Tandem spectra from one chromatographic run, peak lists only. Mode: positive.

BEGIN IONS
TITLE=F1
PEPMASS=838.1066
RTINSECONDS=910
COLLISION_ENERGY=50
429.1772 100
614.7227 93
END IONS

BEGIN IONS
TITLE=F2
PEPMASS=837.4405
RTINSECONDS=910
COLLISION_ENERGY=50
110.0717 100
120.0985 33
129.1018 39
134.8025 32
210.6642 33
228.4291 53
233.4398 32
END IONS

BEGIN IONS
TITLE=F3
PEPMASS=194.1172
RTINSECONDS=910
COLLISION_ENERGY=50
58.0652 35
107.0492 27
135.0437 100
194.1177 67
END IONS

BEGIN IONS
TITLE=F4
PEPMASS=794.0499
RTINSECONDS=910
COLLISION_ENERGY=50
106.6944 94
273.8539 86
347.9688 100
517.9486 86
END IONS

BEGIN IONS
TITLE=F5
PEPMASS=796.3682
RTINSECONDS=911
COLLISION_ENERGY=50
488.6525 64
794.7352 100
END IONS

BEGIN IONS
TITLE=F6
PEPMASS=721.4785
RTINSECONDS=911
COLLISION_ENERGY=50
425.2130 100
END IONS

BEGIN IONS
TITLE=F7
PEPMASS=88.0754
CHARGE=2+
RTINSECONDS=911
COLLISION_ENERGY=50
43.0178 19
46.1294 11
47.6789 11
70.0651 68
88.0757 100
97.6716 13
100.6174 13
110.8451 11
115.2299 15
123.1477 11
END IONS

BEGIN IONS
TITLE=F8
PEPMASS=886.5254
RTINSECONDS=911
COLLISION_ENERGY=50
110.0713 100
120.0808 50
128.9325 19
349.0742 19
END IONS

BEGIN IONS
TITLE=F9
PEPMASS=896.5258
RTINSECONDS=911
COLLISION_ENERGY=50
599.6644 58
695.7903 59
767.4478 100
END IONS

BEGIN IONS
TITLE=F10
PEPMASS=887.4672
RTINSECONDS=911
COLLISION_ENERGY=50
110.0716 100
120.0810 51
418.4578 43
END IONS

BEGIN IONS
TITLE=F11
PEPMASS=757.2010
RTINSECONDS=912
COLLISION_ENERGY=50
538.2205 45
553.3120 35
578.3293 35
590.6917 37
636.8442 54
640.3702 34
654.3607 100
655.3724 47
END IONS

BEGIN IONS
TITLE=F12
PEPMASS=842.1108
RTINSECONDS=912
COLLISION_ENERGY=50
409.8271 29
446.2131 34
497.2116 29
524.2378 40
553.3083 34
572.5414 29
638.3538 32
654.3557 100
767.4387 73
768.4359 41
772.4239 51
772.9303 36
812.4540 41
END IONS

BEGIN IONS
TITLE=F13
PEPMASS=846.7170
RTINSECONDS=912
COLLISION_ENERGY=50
446.2469 69
571.9033 71
654.3611 98
752.1588 70
753.9771 82
758.3830 78
767.4330 100
END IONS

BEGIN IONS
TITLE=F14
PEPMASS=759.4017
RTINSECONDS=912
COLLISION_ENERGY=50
403.1496 70
410.3969 71
413.9886 80
430.6427 73
458.6393 70
470.4585 78
481.2860 77
483.3603 75
510.3902 78
525.8205 72
549.2708 85
569.2890 70
654.3547 100
667.3459 88
676.2827 92
712.4767 76
719.1747 89
719.6666 98
END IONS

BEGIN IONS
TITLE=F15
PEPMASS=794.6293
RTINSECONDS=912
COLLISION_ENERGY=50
105.0720 90
260.9023 84
347.1046 84
380.9013 100
647.0939 87
END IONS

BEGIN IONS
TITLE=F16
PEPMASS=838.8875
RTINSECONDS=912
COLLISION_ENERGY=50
110.0717 100
120.0802 59
129.1021 67
228.4203 43
END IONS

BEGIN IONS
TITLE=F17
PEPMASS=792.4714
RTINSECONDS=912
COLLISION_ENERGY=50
107.8050 80
200.5199 78
292.7695 88
418.6193 100
460.9190 100
END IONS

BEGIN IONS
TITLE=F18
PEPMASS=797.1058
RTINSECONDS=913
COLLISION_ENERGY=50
405.2294 22
467.1892 38
497.2144 23
524.2526 32
528.2478 24
538.2279 33
553.3130 51
637.3334 36
654.3550 100
655.3580 42
656.3812 22
693.3876 25
749.4417 28
767.4395 99
768.4427 44
769.4385 27
772.4219 48
795.4222 22
END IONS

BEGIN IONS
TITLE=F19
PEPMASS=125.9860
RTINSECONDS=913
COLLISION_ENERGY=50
46.9940 28
65.9343 29
84.0884 31
84.9597 62
108.0445 100
END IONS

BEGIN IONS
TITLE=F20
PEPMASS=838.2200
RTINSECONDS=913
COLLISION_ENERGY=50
110.0714 100
206.0767 34
355.2084 35
386.8041 41
500.2904 35
END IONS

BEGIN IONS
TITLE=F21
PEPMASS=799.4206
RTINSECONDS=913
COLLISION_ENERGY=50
518.2686 78
767.4409 89
797.4710 100
END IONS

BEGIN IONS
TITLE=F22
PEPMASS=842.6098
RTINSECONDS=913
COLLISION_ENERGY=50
600.6924 97
609.1498 91
614.4791 100
END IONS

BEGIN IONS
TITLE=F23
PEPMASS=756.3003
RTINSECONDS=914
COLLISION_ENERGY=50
82.9698 26
84.0807 75
86.0962 35
110.0711 100
120.0808 31
129.1028 32
167.1985 31
358.9005 29
END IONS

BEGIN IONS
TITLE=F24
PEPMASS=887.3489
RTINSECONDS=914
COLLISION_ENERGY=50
110.0713 100
120.0813 39
162.8424 27
314.2314 30
366.1258 29
END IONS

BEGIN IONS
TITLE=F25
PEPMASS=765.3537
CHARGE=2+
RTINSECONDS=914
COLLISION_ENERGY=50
154.5990 97
164.0665 85
215.6648 100
228.4208 97
234.3201 86
312.1662 88
441.6653 78
END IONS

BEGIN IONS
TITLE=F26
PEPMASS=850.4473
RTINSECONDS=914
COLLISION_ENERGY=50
417.1523 89
693.4014 100
END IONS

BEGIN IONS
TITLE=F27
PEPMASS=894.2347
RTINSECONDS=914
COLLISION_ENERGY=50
709.3870 100
793.4598 98
852.5792 92
END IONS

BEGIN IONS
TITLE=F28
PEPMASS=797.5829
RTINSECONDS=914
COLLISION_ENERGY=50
400.1596 30
405.2311 34
466.2775 36
467.1900 43
524.2557 35
612.3818 44
637.3409 35
654.3641 68
749.4462 43
767.4453 100
768.4304 43
778.4214 39
783.4386 35
791.9568 56
795.4207 43
END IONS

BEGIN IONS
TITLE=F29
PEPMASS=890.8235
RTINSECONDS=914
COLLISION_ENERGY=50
400.1605 24
467.1864 28
553.3123 52
554.2883 27
637.3300 29
654.3552 100
655.3622 33
749.4437 29
750.4315 29
767.4401 95
768.4425 47
772.4231 29
772.9238 25
813.4096 27
820.4838 32
839.4459 23
866.5088 43
867.5007 34
END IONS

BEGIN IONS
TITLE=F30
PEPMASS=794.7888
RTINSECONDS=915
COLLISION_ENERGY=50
110.0703 100
161.1698 74
354.1156 82
468.9094 93
END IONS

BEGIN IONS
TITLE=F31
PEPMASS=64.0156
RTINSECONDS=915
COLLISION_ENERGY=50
40.1428 93
42.2123 85
44.0781 81
44.9952 77
46.4471 80
46.4500 86
46.6523 83
47.7246 86
48.0560 78
50.7644 90
51.2535 88
52.8930 85
54.7866 80
54.8548 87
55.3728 89
58.8575 80
59.2493 81
59.3424 100
END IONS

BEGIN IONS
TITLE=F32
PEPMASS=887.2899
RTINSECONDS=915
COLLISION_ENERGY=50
424.7826 79
427.0246 75
431.5091 93
460.4875 78
572.2303 75
585.0999 76
674.2015 94
701.3913 87
727.6773 100
749.9659 77
774.5079 82
877.3439 80
END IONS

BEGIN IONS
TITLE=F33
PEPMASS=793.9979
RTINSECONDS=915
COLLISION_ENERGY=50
155.9888 94
203.3420 88
235.9812 100
270.8370 95
357.5688 90
461.5872 93
END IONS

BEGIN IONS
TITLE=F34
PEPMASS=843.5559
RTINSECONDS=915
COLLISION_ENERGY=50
467.1886 67
553.3055 62
654.3610 100
661.3658 98
662.3686 62
767.4337 90
772.4350 82
813.4174 91
END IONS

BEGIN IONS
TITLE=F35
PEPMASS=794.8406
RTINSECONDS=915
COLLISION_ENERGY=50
110.0717 100
314.1299 70
392.4761 73
527.3587 70
END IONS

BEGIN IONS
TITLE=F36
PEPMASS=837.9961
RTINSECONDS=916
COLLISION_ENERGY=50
820.7293 100
END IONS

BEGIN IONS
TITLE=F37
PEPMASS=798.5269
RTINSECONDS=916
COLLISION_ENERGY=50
623.1798 100
END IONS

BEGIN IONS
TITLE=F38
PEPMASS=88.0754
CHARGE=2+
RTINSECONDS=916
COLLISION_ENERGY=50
42.7988 9
43.0178 18
47.3832 9
47.6362 8
48.6454 10
54.0005 9
70.0650 62
88.0756 100
97.8730 10
105.7433 9
124.7774 8
END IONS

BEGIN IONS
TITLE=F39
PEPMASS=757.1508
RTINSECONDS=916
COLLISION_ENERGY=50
441.1987 36
482.9410 30
607.3365 40
636.8484 42
654.3575 100
END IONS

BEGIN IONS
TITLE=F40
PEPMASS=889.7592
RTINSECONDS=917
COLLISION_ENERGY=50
553.3073 82
767.4510 100
813.4047 73
END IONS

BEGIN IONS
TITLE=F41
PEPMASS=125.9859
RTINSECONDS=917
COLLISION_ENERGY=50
46.0235 35
84.9599 29
108.0445 100
END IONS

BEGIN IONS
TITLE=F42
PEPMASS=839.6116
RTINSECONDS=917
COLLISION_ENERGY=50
103.0547 15
110.0714 100
120.0810 19
129.1022 30
END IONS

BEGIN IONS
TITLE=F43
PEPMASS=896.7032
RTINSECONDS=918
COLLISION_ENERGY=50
755.1198 84
894.3718 100
END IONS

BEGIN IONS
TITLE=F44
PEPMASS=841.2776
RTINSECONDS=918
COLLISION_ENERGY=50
400.1614 35
467.1901 33
524.2435 31
538.2273 32
553.3120 36
554.2793 30
593.3324 27
621.3400 31
654.3599 80
655.3566 29
656.3663 34
749.4399 28
766.3947 22
767.4406 100
768.4510 22
772.4216 29
772.9260 30
820.4898 37
END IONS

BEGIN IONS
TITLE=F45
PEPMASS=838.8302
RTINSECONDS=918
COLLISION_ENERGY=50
110.0713 100
110.0801 25
120.0808 26
129.1021 54
END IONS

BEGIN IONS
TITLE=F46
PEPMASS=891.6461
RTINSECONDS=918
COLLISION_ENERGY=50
449.2511 52
538.2322 51
622.3320 54
654.3529 100
767.4368 65
867.5262 62
END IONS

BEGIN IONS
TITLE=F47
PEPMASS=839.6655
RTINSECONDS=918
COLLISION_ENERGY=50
110.0713 100
120.0808 44
129.1030 22
135.8272 17
END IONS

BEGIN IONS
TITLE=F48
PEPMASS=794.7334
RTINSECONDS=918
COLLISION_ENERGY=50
94.1024 88
110.0717 100
376.4418 92
424.6716 94
488.9716 82
END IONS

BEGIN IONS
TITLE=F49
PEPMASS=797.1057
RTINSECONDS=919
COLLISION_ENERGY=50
400.1608 24
445.2103 24
467.1868 40
524.2448 29
538.2270 42
553.3121 59
624.3601 22
654.3547 96
693.3783 36
728.4021 23
749.4445 34
759.6763 26
767.4407 100
768.4441 46
769.4368 32
772.4211 28
772.9202 23
773.4326 24
END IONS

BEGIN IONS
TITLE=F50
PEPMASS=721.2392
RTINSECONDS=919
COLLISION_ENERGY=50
721.3256 100
5932.2988 65
END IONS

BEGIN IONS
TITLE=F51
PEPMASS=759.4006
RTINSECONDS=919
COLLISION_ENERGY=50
541.2874 100
560.9126 99
END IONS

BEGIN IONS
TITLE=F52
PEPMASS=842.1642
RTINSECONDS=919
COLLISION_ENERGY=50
467.1896 75
637.3292 73
654.3679 100
768.4457 71
772.4242 92
842.1649 68
END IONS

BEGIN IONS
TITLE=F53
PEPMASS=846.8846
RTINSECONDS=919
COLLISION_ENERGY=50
463.7380 100
END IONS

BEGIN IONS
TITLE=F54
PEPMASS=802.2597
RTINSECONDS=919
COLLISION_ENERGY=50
408.2125 83
415.4400 80
416.4673 100
432.0602 82
442.5091 96
458.8849 76
492.7436 77
509.2311 67
528.3830 96
533.7044 96
569.7893 84
587.3696 98
625.8760 69
634.7293 98
638.5212 85
694.2092 86
726.1904 88
786.7866 97
END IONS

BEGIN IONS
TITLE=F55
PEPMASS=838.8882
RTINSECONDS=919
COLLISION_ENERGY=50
99.8901 34
110.0714 100
120.0806 42
129.1022 53
397.3044 37
END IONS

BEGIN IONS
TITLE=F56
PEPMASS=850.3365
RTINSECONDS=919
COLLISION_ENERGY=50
829.4231 100
END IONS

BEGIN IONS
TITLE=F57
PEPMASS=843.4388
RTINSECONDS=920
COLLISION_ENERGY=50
553.3101 70
654.3561 100
767.4498 89
772.4164 69
END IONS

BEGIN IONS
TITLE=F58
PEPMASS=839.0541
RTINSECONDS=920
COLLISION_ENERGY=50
110.0714 100
120.0808 29
END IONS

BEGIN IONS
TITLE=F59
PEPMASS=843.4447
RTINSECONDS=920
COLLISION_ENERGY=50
453.8234 50
654.3571 100
716.7740 53
767.4431 91
777.4552 56
END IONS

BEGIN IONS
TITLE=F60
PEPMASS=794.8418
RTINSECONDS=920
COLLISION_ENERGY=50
473.9589 100
END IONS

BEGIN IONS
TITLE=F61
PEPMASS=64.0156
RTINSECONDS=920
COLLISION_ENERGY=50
40.3055 90
44.0547 100
47.3415 80
49.9730 94
60.5042 98
END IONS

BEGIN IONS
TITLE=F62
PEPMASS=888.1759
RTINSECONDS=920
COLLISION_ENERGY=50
110.0714 100
120.0804 44
129.1021 48
284.9641 36
324.8053 32
681.1733 37
854.0507 40
END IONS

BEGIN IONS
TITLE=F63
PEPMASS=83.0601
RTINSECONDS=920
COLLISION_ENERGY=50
42.0338 100
83.0604 21
END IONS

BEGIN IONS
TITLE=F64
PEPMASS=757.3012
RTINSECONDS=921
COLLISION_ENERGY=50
412.2157 60
553.3104 72
654.3652 100
END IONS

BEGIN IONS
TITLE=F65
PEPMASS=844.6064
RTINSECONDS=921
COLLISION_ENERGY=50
844.5247 100
903.2223 43
1436.8046 47
END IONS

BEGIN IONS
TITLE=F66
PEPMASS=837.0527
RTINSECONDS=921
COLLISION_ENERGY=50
110.0714 100
183.2239 25
361.0320 25
384.4522 24
430.1445 23
550.1555 28
END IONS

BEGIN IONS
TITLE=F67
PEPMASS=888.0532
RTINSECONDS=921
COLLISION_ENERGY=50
110.0714 100
120.0813 39
129.1021 38
179.8851 25
209.1036 27
256.0996 31
END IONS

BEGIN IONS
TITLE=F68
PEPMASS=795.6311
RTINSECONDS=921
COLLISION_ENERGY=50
547.3130 100
607.9614 91
END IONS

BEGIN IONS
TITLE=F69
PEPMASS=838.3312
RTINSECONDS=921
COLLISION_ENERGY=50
110.0714 100
129.1024 43
314.0398 37
493.0045 31
590.5692 33
END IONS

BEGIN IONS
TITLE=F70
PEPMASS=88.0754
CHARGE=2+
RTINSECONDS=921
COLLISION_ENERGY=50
43.0179 26
54.3752 12
56.0860 11
58.7955 12
70.0651 85
88.0755 100
147.6384 11
END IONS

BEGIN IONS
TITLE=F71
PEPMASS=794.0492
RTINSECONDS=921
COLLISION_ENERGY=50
110.0719 99
168.9996 83
421.2152 100
570.1959 81
END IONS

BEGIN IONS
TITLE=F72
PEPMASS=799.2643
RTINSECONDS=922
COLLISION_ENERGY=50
442.4214 38
654.3613 100
END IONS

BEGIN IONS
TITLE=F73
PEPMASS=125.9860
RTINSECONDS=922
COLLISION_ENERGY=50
41.1407 29
61.4633 27
69.3294 28
84.9597 57
108.0447 100
END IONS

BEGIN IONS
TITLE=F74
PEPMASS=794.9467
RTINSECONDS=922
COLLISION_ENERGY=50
134.4363 50
179.1642 53
194.6578 49
228.4274 100
419.5146 54
540.4060 48
END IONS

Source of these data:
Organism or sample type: Homo sapiens (uninfected)
Acquired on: Thermo Orbitrap Exploris 240
Sample: material: red blood cells; time: 12 h; health: uninfected; treatment: vehicle (DMSO); chromatography: HILIC; Atlantis Premier BEH Z-HILIC (100 x 2.1mm, 1.7um)
Dataset: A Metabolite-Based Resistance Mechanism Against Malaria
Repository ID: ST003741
